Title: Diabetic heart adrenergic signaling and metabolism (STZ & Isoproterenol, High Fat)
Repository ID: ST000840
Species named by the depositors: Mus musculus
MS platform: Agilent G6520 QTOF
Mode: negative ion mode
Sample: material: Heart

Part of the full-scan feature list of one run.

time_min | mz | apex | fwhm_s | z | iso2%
19.17 | 784.151 | 3.5e5 | 13 | 1 | 8
19.17 | 259.024 | 1.4e5 | 14 | 1 | 3
19.17 | 806.127 | 3.1e4 | 15 | 1 | 9
19.17 | 519.053 | 1.5e4 | 9 | 1 | -
19.17 | 265.043 | 8.2e3 | 11 | - | -
19.17 | 1066.159 | 3.8e3 | 11 | 1 | 20
19.17 | 822.104 | 3.1e3 | 14 | 1 | 18
19.17 | 263.004 | 2.4e3 | 15 | - | -
19.17 | 344.987 | 2.2e3 | 8 | - | -
19.17 | 190.974 | 2.2e3 | 11 | - | -
19.17 | 174.952 | 2.1e3 | 15 | - | -
19.19 | 316.982 | 4.4e3 | 15 | - | -
19.19 | 255.090 | 3.9e3 | 13 | - | -
19.19 | 528.054 | 3.9e3 | 14 | 1 | -
19.19 | 422.965 | 2.8e3 | 8 | - | -
19.19 | 168.991 | 2.4e3 | 11 | - | -
19.19 | 318.979 | 1.9e3 | 15 | - | -
19.20 | 549.064 | 1.8e4 | 9 | 1 | -
19.20 | 414.978 | 7.6e3 | 11 | 1 | 13
19.20 | 337.001 | 5.6e3 | 13 | 1 | -
19.20 | 1096.171 | 2.9e3 | 9 | 1 | 21
19.20 | 300.979 | 2.7e3 | 8 | - | -
19.22 | 579.074 | 8.2e3 | 9 | 1 | -
19.22 | 444.987 | 4.9e3 | 10 | 1 | -
19.22 | 571.045 | 3.9e3 | 11 | 1 | -
19.22 | 492.957 | 2.7e3 | 11 | 1 | 26
19.22 | 828.107 | 2.0e3 | 14 | - | -
19.24 | 289.034 | 1.5e5 | 12 | 1 | 3
19.24 | 367.011 | 6.2e3 | 10 | 1 | 11
19.24 | 199.001 | 5.6e3 | 15 | - | -
19.24 | 346.993 | 4.3e3 | 13 | - | -
19.24 | 145.016 | 3.3e3 | 8 | - | -
19.24 | 160.963 | 2.5e3 | 18 | - | -
19.24 | 601.056 | 2.2e3 | 10 | 1 | -
19.24 | 134.896 | 1.9e3 | 23 | - | -
19.29 | 686.100 | 4.4e3 | 9 | 1 | -
19.30 | 664.118 | 4.0e4 | 10 | 1 | 7
19.32 | 387.002 | 3.3e3 | 12 | - | -
19.34 | 356.992 | 3.0e3 | 10 | - | -
19.42 | 309.103 | 3.7e3 | 12 | - | -
19.44 | 194.909 | 6.0e3 | 38 | - | -
19.44 | 118.944 | 5.3e3 | 11 | - | -
19.44 | 252.918 | 2.1e3 | 9 | - | -
19.50 | 449.292 | 1.9e3 | 68 | - | -
19.52 | 455.099 | 6.9e3 | 13 | 1 | 5
19.57 | 247.044 | 1.8e3 | 81 | - | -
19.58 | 288.947 | 1.8e4 | 6 | - | -
19.58 | 198.956 | 5.8e3 | 10 | - | -
19.58 | 366.925 | 5.5e3 | 8 | - | -
19.58 | 270.939 | 3.6e3 | 8 | 1 | -
19.58 | 348.917 | 1.8e3 | 10 | 1 | -
19.65 | 461.272 | 4.0e3 | 163 | 1 | -
19.67 | 408.283 | 2.0e3 | 112 | - | -
19.70 | 463.270 | 1.9e3 | 24 | - | -
19.77 | 194.908 | 5.1e3 | 20 | - | -
19.80 | 708.139 | 2.3e3 | 9 | 1 | -
19.82 | 346.057 | 3.5e5 | 12 | 1 | 2
19.82 | 693.119 | 1.9e4 | 9 | 1 | 6
19.82 | 361.076 | 1.8e4 | 12 | - | -
19.82 | 502.011 | 1.1e4 | 9 | 1 | 13
19.82 | 424.034 | 8.5e3 | 11 | 1 | -
19.82 | 715.100 | 5.3e3 | 9 | 1 | 10
19.82 | 211.001 | 3.0e3 | 13 | - | -
19.82 | 450.033 | 2.7e3 | 13 | - | -
19.82 | 428.045 | 2.2e3 | 13 | - | -
19.82 | 384.011 | 2.2e3 | 13 | - | -
19.83 | 368.039 | 1.6e4 | 13 | 1 | 3
19.83 | 404.016 | 9.7e3 | 14 | 1 | 61
19.83 | 579.991 | 4.0e3 | 10 | 1 | 24
19.83 | 561.978 | 2.6e3 | 9 | 1 | 32
19.83 | 360.075 | 2.3e3 | 13 | - | -
19.85 | 134.048 | 4.6e3 | 13 | - | -
19.98 | 275.221 | 2.2e3 | 132 | - | -
20.10 | 121.031 | 3.0e3 | 8 | - | -
20.12 | 165.021 | 2.0e3 | 9 | - | -
20.20 | 174.952 | 4.5e3 | 14 | - | -
20.21 | 558.065 | 2.1e3 | 141 | - | -
20.31 | 234.924 | 6.4e3 | 115 | - | -
20.36 | 286.913 | 1.7e4 | 117 | - | -
20.40 | 288.912 | 8.2e3 | 113 | - | -
20.40 | 233.925 | 6.8e3 | 117 | - | -
20.40 | 210.933 | 5.3e3 | 94 | - | -
20.43 | 232.926 | 4.0e4 | 118 | - | -
20.43 | 208.936 | 1.1e4 | 147 | - | -
20.50 | 364.891 | 3.8e3 | 100 | - | -
20.56 | 287.913 | 3.0e3 | 105 | - | -
20.60 | 366.890 | 2.5e3 | 52 | - | -
20.80 | 747.091 | 3.9e3 | 12 | 1 | -
20.80 | 466.027 | 2.2e3 | 15 | 1 | -
20.80 | 406.016 | 1.9e3 | 15 | - | -
20.81 | 362.052 | 2.3e5 | 14 | 1 | 3
20.81 | 384.034 | 2.1e4 | 15 | 1 | -
20.81 | 725.109 | 9.4e3 | 11 | 1 | 8
20.81 | 518.006 | 2.0e3 | 11 | - | -
20.83 | 440.029 | 5.5e3 | 15 | 1 | -
20.83 | 400.006 | 2.7e3 | 14 | 1 | -
20.85 | 441.998 | 2.4e3 | 13 | - | -
20.86 | 420.010 | 5.6e3 | 16 | 1 | 56
20.94 | 194.908 | 2.2e4 | 12 | - | -
20.94 | 116.930 | 4.6e3 | 10 | 1 | -
20.94 | 176.897 | 4.5e3 | 17 | 1 | -
20.94 | 195.907 | 4.0e3 | 10 | - | -
20.94 | 350.862 | 3.2e3 | 13 | 1 | -
20.96 | 272.885 | 1.1e4 | 13 | 1 | 25
20.96 | 134.896 | 6.1e3 | 12 | 1 | 38
20.99 | 196.905 | 3.5e3 | 78 | - | -
20.99 | 116.960 | 1.9e3 | 37 | - | -
21.08 | 210.933 | 4.7e3 | 58 | - | -
21.21 | 310.903 | 4.3e3 | 48 | - | -
21.23 | 449.291 | 2.1e3 | 110 | - | -
21.33 | 312.907 | 2.6e3 | 103 | - | -
21.34 | 292.893 | 6.8e3 | 116 | - | -
21.36 | 214.915 | 3.4e3 | 103 | - | -
21.44 | 133.015 | 2.7e3 | 8 | - | -
21.59 | 297.001 | 2.5e4 | 17 | 1 | -
21.59 | 316.975 | 5.6e3 | 13 | 1 | -
21.59 | 456.970 | 2.0e3 | 12 | 1 | -
21.61 | 275.019 | 1.9e5 | 15 | 1 | 2
21.61 | 551.043 | 1.2e4 | 12 | 1 | -
21.61 | 318.980 | 2.4e3 | 17 | - | -
21.62 | 263.007 | 4.3e3 | 16 | 1 | -
21.62 | 573.025 | 4.2e3 | 12 | 1 | -
21.62 | 257.009 | 2.7e3 | 15 | - | -
21.64 | 312.969 | 4.4e3 | 17 | - | -
21.64 | 177.041 | 3.1e3 | 15 | - | -
21.76 | 303.013 | 3.8e3 | 8 | 1 | -
21.77 | 245.008 | 3.9e3 | 8 | - | -
21.77 | 234.922 | 3.8e3 | 10 | - | -
21.81 | 214.997 | 2.3e3 | 15 | - | -
21.87 | 173.006 | 8.6e3 | 22 | - | -
21.87 | 410.083 | 2.5e3 | 24 | - | -
21.89 | 294.995 | 4.4e4 | 25 | - | -
21.89 | 411.079 | 8.1e3 | 26 | 1 | -
21.91 | 191.021 | 2.9e5 | 23 | 1 | 2
21.91 | 111.010 | 5.1e4 | 24 | 1 | -
21.91 | 197.040 | 1.6e4 | 23 | - | -
21.91 | 129.020 | 9.2e3 | 23 | - | -
21.91 | 87.010 | 3.1e3 | 21 | - | -
21.91 | 154.996 | 2.8e3 | 20 | - | -
21.91 | 301.015 | 2.7e3 | 13 | - | -
21.91 | 213.001 | 2.5e3 | 10 | - | -
21.92 | 373.973 | 1.1e4 | 27 | - | -
21.92 | 147.030 | 4.1e3 | 23 | - | -
21.94 | 371.975 | 1.4e4 | 27 | - | -
21.94 | 301.014 | 2.7e3 | 26 | - | -
21.96 | 293.998 | 1.2e4 | 25 | - | -
21.96 | 85.031 | 3.4e3 | 22 | - | -
21.96 | 116.027 | 3.3e3 | 24 | - | -
21.97 | 425.094 | 3.4e3 | 24 | - | -
21.99 | 295.997 | 6.2e3 | 25 | - | -
22.01 | 372.972 | 6.1e4 | 27 | - | -
22.02 | 663.984 | 4.6e3 | 17 | - | -
22.04 | 378.992 | 3.7e3 | 28 | - | -
22.04 | 134.046 | 1.8e3 | 17 | - | -
22.06 | 374.972 | 6.8e3 | 27 | 1 | -
22.07 | 742.069 | 2.0e5 | 15 | 1 | 7
22.07 | 620.021 | 1.3e5 | 15 | 1 | 5
22.07 | 764.050 | 3.8e4 | 16 | 1 | 7
22.07 | 753.059 | 3.7e3 | 12 | 2 | -
22.07 | 802.032 | 3.1e3 | 15 | 1 | -
22.07 | 820.045 | 2.0e3 | 15 | 1 | -
22.09 | 642.002 | 8.1e3 | 16 | 1 | -
22.09 | 309.508 | 7.8e3 | 17 | 2 | -
22.09 | 780.021 | 4.5e3 | 17 | 1 | 17
22.09 | 408.012 | 1.9e3 | 15 | - | -
22.09 | 822.012 | 1.9e3 | 18 | 1 | 68
22.11 | 745.074 | 2.3e3 | 16 | - | -
22.12 | 841.997 | 2.1e3 | 10 | - | -
22.14 | 451.950 | 2.9e3 | 27 | - | -
22.19 | 528.926 | 1.8e3 | 29 | 1 | -
22.20 | 450.949 | 9.4e3 | 28 | - | -
22.20 | 366.936 | 2.8e3 | 7 | - | -
22.20 | 449.953 | 2.5e3 | 29 | - | -
22.22 | 184.986 | 1.7e4 | 8 | 1 | -
22.22 | 206.968 | 4.4e3 | 8 | - | -
22.22 | 226.944 | 2.4e3 | 5 | - | -
22.27 | 116.962 | 1.8e3 | 11 | - | -
22.32 | 196.977 | 2.9e3 | 8 | - | -
22.34 | 194.912 | 4.6e3 | 26 | - | -
22.39 | 208.935 | 8.8e3 | 31 | - | -
22.39 | 210.932 | 4.2e3 | 33 | - | -
22.39 | 310.904 | 3.6e3 | 32 | - | -
22.42 | 174.957 | 2.5e3 | 29 | - | -
22.44 | 116.959 | 2.1e3 | 11 | - | -
22.49 | 274.882 | 2.0e3 | 35 | 1 | -
22.55 | 232.925 | 3.5e4 | 31 | - | -
22.55 | 286.913 | 1.3e4 | 33 | - | -
22.55 | 233.926 | 6.0e3 | 31 | - | -
22.57 | 287.912 | 2.4e3 | 35 | - | -
22.60 | 366.891 | 1.8e3 | 26 | - | -
22.62 | 288.911 | 6.5e3 | 32 | - | -
22.62 | 214.915 | 2.9e3 | 31 | - | -
22.64 | 364.891 | 3.1e3 | 29 | - | -
22.80 | 156.939 | 6.8e3 | 16 | - | -
22.80 | 382.897 | 2.7e3 | 17 | - | -
22.80 | 402.909 | 2.1e3 | 18 | - | -
22.82 | 166.976 | 3.4e4 | 14 | 1 | 8
22.82 | 244.953 | 1.4e4 | 14 | 1 | 19
22.82 | 148.965 | 1.0e4 | 14 | 1 | 10
22.83 | 234.918 | 7.1e3 | 15 | - | -
22.83 | 334.958 | 7.0e3 | 10 | - | -
22.83 | 478.886 | 3.6e3 | 18 | 1 | 27
22.85 | 78.960 | 1.7e4 | 14 | - | -
22.85 | 226.943 | 9.7e3 | 14 | 1 | 18
22.85 | 400.908 | 8.1e3 | 17 | 1 | -
22.85 | 188.956 | 2.8e3 | 12 | - | -
22.87 | 322.931 | 2.0e4 | 16 | 1 | 17
22.88 | 174.954 | 3.8e3 | 16 | - | -
23.00 | 194.907 | 3.4e3 | 26 | - | -
23.02 | 194.934 | 2.7e3 | 11 | - | -
23.10 | 364.890 | 3.2e3 | 36 | - | -
23.12 | 173.959 | 3.1e3 | 322 | - | -
23.12 | 287.913 | 2.2e3 | 37 | - | -
23.25 | 234.923 | 5.1e3 | 119 | - | -
23.28 | 257.926 | 2.4e3 | 100 | - | -
23.30 | 155.948 | 2.2e3 | 290 | - | -
23.37 | 196.906 | 2.1e3 | 151 | - | -
23.46 | 116.957 | 1.8e3 | 15 | - | -
23.56 | 456.834 | 2.2e3 | 32 | - | -
23.58 | 474.844 | 4.2e3 | 28 | - | -
23.60 | 534.811 | 2.8e3 | 30 | - | -
23.60 | 505.979 | 2.5e3 | 9 | - | -
23.60 | 875.032 | 2.0e3 | 9 | 1 | -
23.61 | 448.005 | 3.1e4 | 13 | 1 | 3
23.61 | 463.977 | 4.2e3 | 15 | 1 | -
23.61 | 346.057 | 3.9e3 | 14 | - | -
23.61 | 158.926 | 3.3e3 | 13 | - | -
23.61 | 483.982 | 2.9e3 | 13 | - | -
23.61 | 563.965 | 2.1e3 | 10 | 1 | -
23.63 | 426.024 | 3.4e5 | 12 | 1 | 3
23.63 | 504.000 | 1.4e4 | 11 | 1 | -
23.63 | 581.977 | 9.5e3 | 11 | 1 | -
23.63 | 263.006 | 7.4e3 | 31 | 1 | -
23.63 | 853.050 | 5.1e3 | 9 | 1 | 11
23.63 | 194.910 | 5.1e3 | 14 | - | -
23.63 | 485.984 | 3.3e3 | 12 | 1 | 19
23.63 | 469.986 | 2.8e3 | 16 | 1 | -
23.63 | 397.866 | 2.3e3 | 32 | - | -
23.63 | 529.994 | 2.3e3 | 12 | - | -
23.65 | 408.013 | 3.8e3 | 13 | 1 | -
23.65 | 525.982 | 2.8e3 | 15 | - | -
23.65 | 659.953 | 2.3e3 | 9 | 1 | 19
23.65 | 607.973 | 1.9e3 | 12 | - | -
23.66 | 505.000 | 2.8e3 | 14 | - | -
23.70 | 370.870 | 1.9e3 | 102 | - | -
23.73 | 116.962 | 2.1e3 | 20 | - | -
23.80 | 257.927 | 2.4e3 | 17 | - | -
23.81 | 398.956 | 3.6e3 | 17 | - | -
23.85 | 338.990 | 8.6e4 | 15 | 1 | 4
23.85 | 360.972 | 1.5e4 | 15 | - | -
23.85 | 345.010 | 5.4e3 | 15 | - | -
23.86 | 372.972 | 2.0e3 | 39 | - | -
23.88 | 156.947 | 2.2e3 | 155 | - | -
23.96 | 981.019 | 2.2e4 | 510 | - | -
24.11 | 364.891 | 3.0e3 | 66 | - | -
24.13 | 310.903 | 3.5e3 | 125 | - | -
24.16 | 440.876 | 2.0e3 | 25 | - | -
24.24 | 136.938 | 5.8e3 | 309 | - | -
24.39 | 259.923 | 2.3e3 | 165 | - | -
24.51 | 274.882 | 2.0e3 | 103 | - | -
24.56 | 172.959 | 2.5e4 | 486 | - | -
24.68 | 116.963 | 2.1e3 | 11 | - | -
24.74 | 850.129 | 3.3e3 | 17 | 1 | 17
24.74 | 424.562 | 1.9e3 | 14 | 2 | -
24.76 | 116.961 | 2.1e3 | 65 | - | -
24.84 | 485.982 | 3.7e3 | 17 | - | -
24.86 | 479.971 | 3.3e3 | 17 | 1 | -
24.87 | 776.109 | 6.1e3 | 20 | - | -
24.87 | 387.553 | 5.0e3 | 20 | 2 | -
24.87 | 545.991 | 2.0e3 | 17 | 1 | -
24.89 | 464.000 | 2.3e4 | 17 | 1 | 4
24.89 | 519.995 | 8.2e3 | 16 | - | -
24.89 | 798.090 | 2.3e3 | 20 | 1 | -
24.91 | 442.019 | 2.1e5 | 16 | 1 | 3
24.91 | 597.973 | 4.0e3 | 14 | 1 | 15
24.91 | 362.052 | 2.7e3 | 16 | - | -
24.91 | 424.008 | 2.3e3 | 18 | - | -
24.91 | 885.040 | 2.3e3 | 12 | 1 | -
24.91 | 158.926 | 2.2e3 | 24 | - | -
24.92 | 272.884 | 4.5e3 | 206 | - | -
24.92 | 541.978 | 2.2e3 | 17 | - | -
24.92 | 501.979 | 2.2e3 | 15 | 1 | -
24.94 | 745.087 | 2.2e3 | 19 | - | -
24.96 | 352.860 | 2.1e3 | 65 | - | -
24.96 | 520.999 | 2.0e3 | 15 | - | -
24.99 | 744.084 | 6.6e3 | 19 | - | -
25.02 | 194.912 | 4.8e3 | 38 | - | -
25.04 | 966.000 | 2.2e3 | 551 | 1 | -
25.07 | 511.517 | 3.6e3 | 15 | - | -
25.09 | 415.050 | 4.4e3 | 16 | 2 | -
25.09 | 407.550 | 3.2e3 | 13 | - | -
25.09 | 850.075 | 2.8e3 | 12 | 1 | -
25.09 | 399.101 | 2.4e3 | 13 | - | -
25.09 | 381.090 | 2.0e3 | 10 | - | -
25.09 | 928.049 | 1.8e3 | 11 | 1 | 41
25.11 | 403.557 | 1.7e5 | 14 | 2 | -
25.11 | 830.100 | 4.7e4 | 14 | 1 | -
25.11 | 472.529 | 8.1e3 | 15 | 2 | -
25.11 | 134.048 | 7.0e3 | 15 | 1 | -
25.11 | 910.041 | 4.2e3 | 12 | 1 | 28
25.11 | 673.065 | 3.2e3 | 12 | - | -
25.11 | 453.537 | 2.6e3 | 14 | 2 | -
25.11 | 502.514 | 2.4e3 | 13 | 2 | -
25.11 | 461.057 | 2.2e3 | 14 | - | -
25.12 | 808.119 | 4.4e5 | 13 | 1 | 11
25.12 | 832.081 | 1.2e4 | 14 | 1 | 15
25.12 | 433.541 | 1.1e4 | 14 | 2 | -
25.12 | 846.071 | 5.4e3 | 15 | 1 | 26
25.12 | 382.551 | 3.9e3 | 32 | - | -
25.12 | 408.024 | 2.5e3 | 13 | - | -
25.14 | 414.548 | 1.3e4 | 14 | 1 | -
25.14 | 852.081 | 6.8e3 | 15 | 1 | 16
25.14 | 728.153 | 4.1e3 | 14 | 1 | 13
25.14 | 868.056 | 1.8e3 | 13 | - | -
25.16 | 336.029 | 2.8e3 | 14 | 2 | -
25.16 | 890.062 | 2.0e3 | 15 | 1 | -
25.22 | 426.027 | 1.9e3 | 9 | - | -
25.24 | 263.006 | 8.2e3 | 89 | - | -
25.49 | 312.908 | 3.2e3 | 266 | - | -
25.57 | 440.875 | 1.8e3 | 101 | - | -
25.59 | 293.893 | 1.8e3 | 97 | - | -
25.60 | 335.903 | 2.4e3 | 214 | - | -
25.62 | 194.914 | 4.3e3 | 28 | - | -
25.67 | 382.539 | 4.9e3 | 11 | - | -
25.67 | 398.864 | 2.1e3 | 46 | - | -
25.69 | 396.866 | 7.5e3 | 124 | - | -
25.69 | 534.810 | 3.5e3 | 38 | 1 | 34
25.69 | 456.833 | 2.4e3 | 46 | - | -
25.69 | 134.048 | 2.3e3 | 15 | - | -
25.69 | 352.860 | 2.2e3 | 42 | - | -
25.70 | 744.084 | 6.7e4 | 11 | 1 | 8
25.70 | 371.540 | 3.3e4 | 12 | 2 | -
25.70 | 766.075 | 1.5e4 | 12 | 1 | 11
25.70 | 292.893 | 7.1e3 | 246 | - | -
25.72 | 184.987 | 1.2e4 | 8 | 1 | -
25.72 | 474.844 | 4.4e3 | 41 | - | -
25.72 | 788.054 | 3.2e3 | 13 | 1 | -
25.72 | 156.946 | 1.9e3 | 20 | - | -
25.74 | 782.037 | 1.9e3 | 12 | 1 | -
25.75 | 395.870 | 1.9e3 | 48 | - | -
25.77 | 412.826 | 2.0e3 | 83 | - | -
25.77 | 475.844 | 1.9e3 | 34 | - | -
25.80 | 426.023 | 8.1e3 | 21 | 1 | -
25.92 | 549.953 | 2.1e3 | 39 | - | -
25.92 | 522.986 | 1.8e3 | 28 | 1 | -
25.94 | 505.990 | 5.3e4 | 34 | - | -
25.95 | 527.971 | 9.7e3 | 35 | 1 | -
25.97 | 521.984 | 1.1e4 | 43 | - | -
25.97 | 543.959 | 3.2e3 | 39 | 1 | -
25.99 | 506.992 | 7.3e3 | 35 | 1 | -
26.00 | 174.958 | 2.9e3 | 142 | - | -
26.00 | 314.908 | 1.8e3 | 49 | - | -
26.10 | 154.948 | 1.6e4 | 452 | - | -
26.10 | 337.900 | 2.6e3 | 212 | - | -
26.15 | 336.900 | 8.5e3 | 255 | - | -
26.15 | 116.963 | 2.3e3 | 93 | - | -
26.20 | 274.883 | 2.2e3 | 117 | - | -
26.22 | 257.926 | 2.6e3 | 191 | - | -
26.28 | 156.948 | 2.1e3 | 58 | - | -
26.33 | 194.914 | 3.5e3 | 10 | - | -
26.40 | 364.892 | 3.0e3 | 73 | - | -
26.42 | 233.926 | 6.2e3 | 97 | - | -
26.42 | 489.282 | 2.4e3 | 13 | 1 | -
26.43 | 234.924 | 4.8e3 | 126 | - | -
26.43 | 432.266 | 2.7e3 | 21 | - | -
26.48 | 473.285 | 2.3e3 | 53 | - | -
26.50 | 607.380 | 3.4e3 | 24 | - | -
26.52 | 661.370 | 2.8e3 | 20 | - | -
26.52 | 675.361 | 1.9e3 | 15 | - | -
26.52 | 715.374 | 1.9e3 | 13 | - | -
26.53 | 416.271 | 2.3e3 | 54 | - | -
26.53 | 459.305 | 2.0e3 | 7 | - | -
26.53 | 682.360 | 1.9e3 | 8 | - | -
26.53 | 671.347 | 1.9e3 | 27 | - | -
26.53 | 637.356 | 1.8e3 | 17 | - | -
26.55 | 208.937 | 1.0e4 | 123 | - | -
26.55 | 697.356 | 2.5e3 | 20 | - | -
26.55 | 727.365 | 2.5e3 | 24 | 1 | -
26.55 | 635.360 | 2.4e3 | 42 | - | -
26.55 | 463.272 | 2.1e3 | 11 | - | -
26.57 | 663.355 | 2.4e3 | 29 | - | -
26.57 | 475.300 | 1.9e3 | 52 | - | -
26.57 | 711.354 | 1.8e3 | 23 | - | -
26.57 | 501.271 | 1.8e3 | 36 | - | -
26.57 | 645.362 | 1.8e3 | 11 | - | -
26.58 | 699.383 | 4.4e3 | 19 | 1 | 53
26.58 | 617.350 | 2.8e3 | 30 | - | -
26.58 | 643.362 | 2.7e3 | 27 | - | -
26.58 | 755.394 | 2.5e3 | 16 | 1 | 66
26.58 | 753.379 | 2.5e3 | 17 | 1 | -
26.60 | 461.279 | 4.2e3 | 54 | - | -
26.60 | 247.045 | 2.4e3 | 23 | - | -
26.60 | 735.373 | 1.9e3 | 24 | - | -
26.62 | 449.292 | 3.2e3 | 55 | - | -
26.62 | 503.281 | 2.4e3 | 50 | - | -
26.62 | 591.333 | 2.3e3 | 18 | - | -
26.62 | 345.091 | 1.9e3 | 26 | - | -
26.67 | 407.282 | 5.7e3 | 49 | - | -
26.67 | 487.286 | 4.8e3 | 60 | 1 | -
26.67 | 435.285 | 2.1e3 | 48 | - | -
